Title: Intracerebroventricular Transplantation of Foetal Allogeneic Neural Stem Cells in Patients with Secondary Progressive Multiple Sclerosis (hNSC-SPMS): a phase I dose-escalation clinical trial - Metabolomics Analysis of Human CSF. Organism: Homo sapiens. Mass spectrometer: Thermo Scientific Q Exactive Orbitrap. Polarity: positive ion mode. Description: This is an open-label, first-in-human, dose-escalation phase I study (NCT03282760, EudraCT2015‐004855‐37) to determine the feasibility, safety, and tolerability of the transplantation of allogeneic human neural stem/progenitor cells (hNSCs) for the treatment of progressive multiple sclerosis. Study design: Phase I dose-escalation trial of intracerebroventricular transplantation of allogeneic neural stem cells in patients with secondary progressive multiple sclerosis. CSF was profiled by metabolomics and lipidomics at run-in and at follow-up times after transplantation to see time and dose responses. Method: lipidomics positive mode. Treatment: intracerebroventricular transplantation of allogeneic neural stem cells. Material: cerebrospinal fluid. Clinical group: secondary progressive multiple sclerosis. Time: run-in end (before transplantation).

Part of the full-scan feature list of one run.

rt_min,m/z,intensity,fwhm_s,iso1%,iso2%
3.68,824.7695,9.3e4,7,56,-
3.68,902.8159,4.3e4,10,-,-
3.68,156.1577,3.4e4,93,-,-
3.68,531.2722,2.6e4,82,-,-
3.68,311.3137,2.4e4,53,-,-
3.68,142.1227,2.1e4,68,-,-
3.70,876.8001,4.5e4,9,-,-
3.70,850.7847,4.2e4,8,-,-
3.70,838.7853,4.0e4,8,-,-
3.72,968.7691,5.6e4,7,60,-
3.72,852.8005,3.9e4,9,-,-
3.72,475.0921,1.9e4,47,-,-
3.72,160.1332,1.6e4,34,-,-
3.74,938.8636,7.3e4,16,-,-
3.74,486.2757,5.1e4,78,-,-
3.74,880.8314,2.6e4,8,-,-
3.74,794.4465,1.9e4,61,-,-
3.74,144.1383,1.4e4,26,-,-
3.77,430.2588,3.9e4,103,-,-
3.77,184.1333,1.7e4,13,-,-
3.79,972.8984,7.6e4,14,70,39
3.79,706.2096,1.2e4,8,-,-
3.81,437.2728,2.5e5,86,-,-
3.81,257.2667,2.0e5,85,-,-
3.81,937.8605,9.1e4,18,-,-
3.81,939.8647,3.9e4,16,41,-
3.81,702.3995,3.0e4,86,-,-
3.81,432.2466,2.4e4,66,-,-
3.81,734.3892,2.3e4,65,-,-
3.81,1116.9965,2.1e4,13,92,-
3.81,374.2325,1.6e4,30,-,-
3.83,312.3260,2.8e4,91,-,-
3.83,575.3198,2.6e4,69,-,-
3.83,528.3226,1.9e4,35,-,-
3.83,329.1747,1.4e4,18,-,-
3.85,167.1179,1.4e4,12,-,-
3.85,260.9280,1.3e4,9,-,-
3.87,261.1484,2.8e4,91,-,-
3.87,447.0996,1.6e4,38,-,-
3.87,470.2539,1.3e4,13,-,-
3.87,570.1893,1.3e4,16,-,-
3.90,420.2461,9.5e4,81,-,-
3.90,258.2702,1.9e4,39,-,-
3.90,357.1400,1.4e4,26,-,-
3.92,493.2585,2.6e4,73,-,-
3.92,208.1333,1.2e4,21,-,-
3.94,401.2321,2.6e4,81,-,-
3.94,467.2433,2.4e4,74,-,-
3.94,546.4002,1.3e4,9,-,-
3.96,285.2981,1.4e5,90,9,-
3.96,316.3211,4.2e4,46,-,-
3.96,538.3165,2.9e4,81,-,-
3.96,430.2437,1.2e4,10,-,-
3.98,438.2757,5.0e4,82,-,-
3.98,643.3461,3.1e4,83,-,-
3.98,1286.1862,1.6e4,13,-,-
3.98,256.0459,1.2e4,17,-,-
3.98,218.1751,1.2e4,22,-,-
4.00,412.1883,5.5e4,57,-,-
4.00,131.1625,1.5e4,36,-,-
4.00,300.1676,1.4e4,14,-,-
4.03,344.3524,1.9e4,27,-,-
4.03,590.4264,1.3e4,16,-,-
4.05,202.1801,2.0e4,52,-,-
4.07,205.0038,4.4e4,81,-,-
4.07,432.2373,1.5e4,21,-,-
4.11,413.1919,1.5e4,23,-,-
4.11,297.2901,1.2e4,21,-,-
4.11,171.1380,1.2e4,10,-,-
4.13,379.2020,1.3e4,22,-,-
4.18,448.2694,9.3e4,85,-,-
4.18,471.1369,1.3e4,8,-,-
4.20,181.1699,1.3e4,22,-,-
4.20,401.1593,1.3e4,10,-,-
4.24,574.3164,6.0e4,82,-,-
4.24,383.2217,2.5e4,73,-,-
4.24,201.0720,2.2e4,77,-,-
4.24,546.4003,1.6e4,23,-,-
4.26,394.1796,4.9e4,82,-,-
4.26,512.4160,2.2e4,64,-,-
4.26,414.1852,1.8e4,42,-,-
4.26,195.0541,1.4e4,10,-,-
4.29,135.0805,1.2e5,91,-,-
4.29,431.2429,1.1e5,86,-,-
4.29,449.2731,3.0e4,76,-,-
4.29,493.1664,2.7e4,69,-,-
4.29,501.2331,2.6e4,48,-,-
4.29,239.2249,2.5e4,53,-,-
4.29,179.0765,2.0e4,40,-,-
4.29,394.3464,2.0e4,73,-,-
4.29,454.2362,1.7e4,43,-,-
4.29,614.4836,1.5e4,16,-,-
4.29,399.1656,1.5e4,13,-,-
4.29,768.4107,1.5e4,39,-,-
4.29,519.2357,1.4e4,27,-,-
4.31,341.1748,7.9e4,86,28,-
4.31,437.1387,7.5e4,53,-,-
4.31,220.1030,5.9e4,61,-,-
4.31,490.3163,3.4e4,74,-,-
4.31,220.1696,1.9e4,66,-,-
